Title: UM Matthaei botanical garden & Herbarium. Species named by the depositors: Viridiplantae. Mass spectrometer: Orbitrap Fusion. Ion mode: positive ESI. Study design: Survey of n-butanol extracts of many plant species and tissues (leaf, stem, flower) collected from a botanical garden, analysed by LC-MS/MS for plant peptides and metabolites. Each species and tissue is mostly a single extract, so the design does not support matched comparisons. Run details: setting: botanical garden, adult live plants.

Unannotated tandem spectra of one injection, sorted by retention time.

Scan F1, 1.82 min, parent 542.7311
m/e;Abund (%)
122.9247;68
206.8860;100
290.8472;23

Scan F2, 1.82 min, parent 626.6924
m/e;Abund (%)
122.9247;48
206.8860;100
290.8473;52

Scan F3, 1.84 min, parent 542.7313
m/e;Abund (%)
122.9248;70
206.8860;100
290.8474;22

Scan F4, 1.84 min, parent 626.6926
m/e;Abund (%)
122.9248;46
206.8860;100
290.8473;51

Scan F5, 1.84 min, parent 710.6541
m/e;Abund (%)
122.9248;37
206.8860;100
290.8474;73

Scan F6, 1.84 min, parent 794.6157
m/e;Abund (%)
122.9247;35
206.8860;95
290.8473;100
374.8088;6
458.7703;6

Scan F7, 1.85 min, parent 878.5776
m/e;Abund (%)
122.9247;23
206.8860;71
290.8473;100
374.8083;8
458.7703;13

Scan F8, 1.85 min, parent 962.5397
m/e;Abund (%)
112.8958;8
114.8933;4
122.9247;28
206.8860;57
280.8185;5
282.8161;8
290.8474;100
292.8454;4
374.8099;10
458.7702;20

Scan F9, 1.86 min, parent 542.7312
m/e;Abund (%)
122.9248;60
206.8860;100
290.8475;21

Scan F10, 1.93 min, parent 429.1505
m/e;Abund (%)
126.0551;43
142.0499;37
250.0709;3
267.0975;100
429.1498;3

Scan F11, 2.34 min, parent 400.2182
m/e;Abund (%)
73.0294;6
85.0292;16
100.1126;6
127.0398;11
133.0505;12
145.0504;17
163.0610;11
259.0812;7
294.1549;6
400.2180;100

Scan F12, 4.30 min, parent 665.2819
m/e;Abund (%)
336.1107;9
337.1182;18
367.1290;34
368.1366;77
369.1445;53
370.1531;13
478.1977;13
493.1823;9
508.2082;100
510.2235;32

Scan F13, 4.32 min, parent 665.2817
m/e;Abund (%)
336.1121;8
337.1183;13
367.1302;27
368.1367;59
369.1447;44
370.1534;14
478.1974;16
508.2081;100
510.2235;30
526.2217;7

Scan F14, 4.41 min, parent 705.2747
m/e;Abund (%)
180.0639;3
335.1005;5
376.1027;6
472.1867;5
516.1749;100
548.2007;82
550.5182;4
670.8695;3
673.2414;4
705.2717;17

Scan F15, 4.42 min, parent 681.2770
m/e;Abund (%)
204.0655;4
206.0816;3
259.1074;4
301.1184;50
313.1196;5
315.1351;3
319.1291;100
337.1399;19
345.1456;3

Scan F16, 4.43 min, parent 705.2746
m/e;Abund (%)
180.0628;6
187.9574;4
335.1011;8
376.1042;7
472.1907;4
516.1741;100
548.2004;83
570.1529;4
673.2441;8
705.2715;12

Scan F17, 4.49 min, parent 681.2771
m/e;Abund (%)
140.0703;5
174.0534;2
204.0658;5
206.0817;5
259.1074;5
301.1182;49
313.1163;4
319.1290;100
337.1398;17
345.1441;4

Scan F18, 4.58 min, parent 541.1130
m/e;Abund (%)
202.0543;11
220.0645;100
238.0755;27
264.0549;20
282.0652;32
365.1173;24
386.1422;14
400.1592;10
411.1232;50
453.1332;54

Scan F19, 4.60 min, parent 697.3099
m/e;Abund (%)
140.0704;20
204.0657;25
303.1338;24
313.1180;35
345.1445;22
367.1286;74
474.1652;27
508.2082;100
540.2344;69
615.2451;61

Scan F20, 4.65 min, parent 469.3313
m/e;Abund (%)
187.1479;29
189.1640;26
199.1471;32
217.1585;54
253.1296;33
254.1328;24
255.1351;31
423.3258;38
451.3201;59
469.3285;100

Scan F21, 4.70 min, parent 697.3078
m/e;Abund (%)
353.1130;6
367.1288;41
369.1445;15
399.1546;4
401.1713;6
474.1650;8
475.1749;4
508.2082;100
540.2346;35
615.2453;11

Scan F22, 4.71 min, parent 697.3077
m/e;Abund (%)
313.1183;5
353.1132;6
367.1287;43
368.1365;5
369.1435;13
399.1549;6
474.1691;8
508.2082;100
540.2347;44
615.2441;13

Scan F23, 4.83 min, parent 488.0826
m/e;Abund (%)
133.0285;88
149.0235;15
163.0385;47
179.0344;23
216.0515;6
265.0339;100
265.0605;6
293.0307;16
321.0421;9
335.1698;5

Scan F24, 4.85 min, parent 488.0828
m/e;Abund (%)
74.8864;6
82.8986;9
123.0445;7
133.0284;66
149.0240;12
161.0236;11
163.0390;41
179.0332;11
265.0342;100
293.0282;16

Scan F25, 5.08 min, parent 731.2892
m/e;Abund (%)
83.0394;4
103.9344;3
224.0629;4
498.2043;9
514.1960;8
516.2130;20
542.1901;100
574.2168;60
586.0975;4
731.2863;5

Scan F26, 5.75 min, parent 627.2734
m/e;Abund (%)
291.1634;49
305.0264;21
309.1736;30
319.1576;16
351.1434;7
351.1847;100
361.2091;11
363.1827;6
393.1935;10
627.2787;46

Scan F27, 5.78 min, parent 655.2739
m/e;Abund (%)
311.1353;23
361.1163;40
393.1420;16
483.1772;20
500.1817;7
501.1883;7
502.1944;9
579.2562;15
623.2479;100
655.2794;58

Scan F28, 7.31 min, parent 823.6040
m/e;Abund (%)
123.1171;4
169.0495;14
202.1074;5
284.1857;10
295.1538;6
296.1575;4
340.3210;46
402.2123;5
623.4995;20
823.6039;100

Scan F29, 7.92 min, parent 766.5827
m/e;Abund (%)
144.1021;4
236.1493;17
456.3680;11
474.3793;45
492.3316;6
510.3427;19
528.3536;3
626.4630;5
748.5718;100
766.5828;37

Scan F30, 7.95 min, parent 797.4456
m/e;Abund (%)
184.0735;8
243.0841;6
475.3832;5
505.2409;35
519.2925;8
533.2720;15
603.3139;6
747.5630;5
779.5856;5
797.4391;100

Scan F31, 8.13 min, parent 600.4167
m/e;Abund (%)
107.0859;77
119.0858;75
121.1014;87
145.1012;92
157.1013;96
159.1169;78
171.1168;85
197.1326;67
221.1537;81
255.1743;100

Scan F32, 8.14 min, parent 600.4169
m/e;Abund (%)
107.0859;82
119.0858;75
121.1014;82
133.1014;73
145.1012;90
157.1014;100
159.1169;83
171.1170;69
221.1545;82
255.1743;99

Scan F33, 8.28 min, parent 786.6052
m/e;Abund (%)
184.0735;100
236.1494;4
456.3671;3
474.3793;10
628.4781;8
668.5082;7
732.5771;3
750.5878;12
768.5984;6
786.6022;5
